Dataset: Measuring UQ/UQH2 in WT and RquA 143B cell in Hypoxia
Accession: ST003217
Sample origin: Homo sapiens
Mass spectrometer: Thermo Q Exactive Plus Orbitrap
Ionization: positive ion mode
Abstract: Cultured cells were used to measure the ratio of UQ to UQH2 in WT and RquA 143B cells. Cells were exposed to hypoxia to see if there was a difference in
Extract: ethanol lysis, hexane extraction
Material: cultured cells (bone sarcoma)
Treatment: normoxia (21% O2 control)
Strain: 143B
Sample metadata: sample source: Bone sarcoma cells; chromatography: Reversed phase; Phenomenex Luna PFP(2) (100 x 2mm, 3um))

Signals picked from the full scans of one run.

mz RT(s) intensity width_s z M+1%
839.632 270 2.9e5 6 - -
826.674 270 2.8e5 6 1 46
853.688 270 2.6e5 3 1 32
824.675 270 9.2e5 1 - -
624.628 270 5.3e5 2 1 48
996.732 270 4.9e5 4 1 57
708.541 270 2.8e5 6 1 29
778.564 270 2.3e5 2 - -
730.551 270 2.1e5 3 - -
846.680 270 1.2e6 2 1 61
811.679 270 2.3e6 1 - -
780.556 270 9.0e5 5 - -
836.616 270 8.8e5 4 - -
825.681 270 5.2e5 1 - -
766.563 270 6.6e5 3 - -
852.689 270 4.6e5 3 - -
607.391 270 4.1e5 2 - -
668.653 270 2.2e5 3 1 39
664.626 270 2.2e5 2 1 51
715.536 270 2.1e5 4 - -
728.520 270 2.3e5 2 - -
628.626 270 2.0e5 1 1 48
666.639 271 4.4e5 2 1 47
688.624 271 7.7e5 3 1 47
790.583 271 7.8e5 2 1 60
686.608 271 6.7e5 2 1 45
837.608 271 3.9e5 3 - -
659.528 271 1.2e6 2 1 51
631.496 271 1.0e6 1 1 41
798.658 271 9.0e5 1 1 54
754.539 271 6.8e5 2 - -
691.540 271 4.5e5 6 - -
699.553 271 3.9e5 2 1 59
856.577 271 2.7e5 4 - -
646.619 271 2.6e5 2 1 40
608.419 271 8.1e5 2 1 42
766.553 271 7.4e5 1 - -
812.605 271 4.1e5 2 - -
714.535 271 3.7e5 3 - -
780.671 271 2.1e5 2 - -
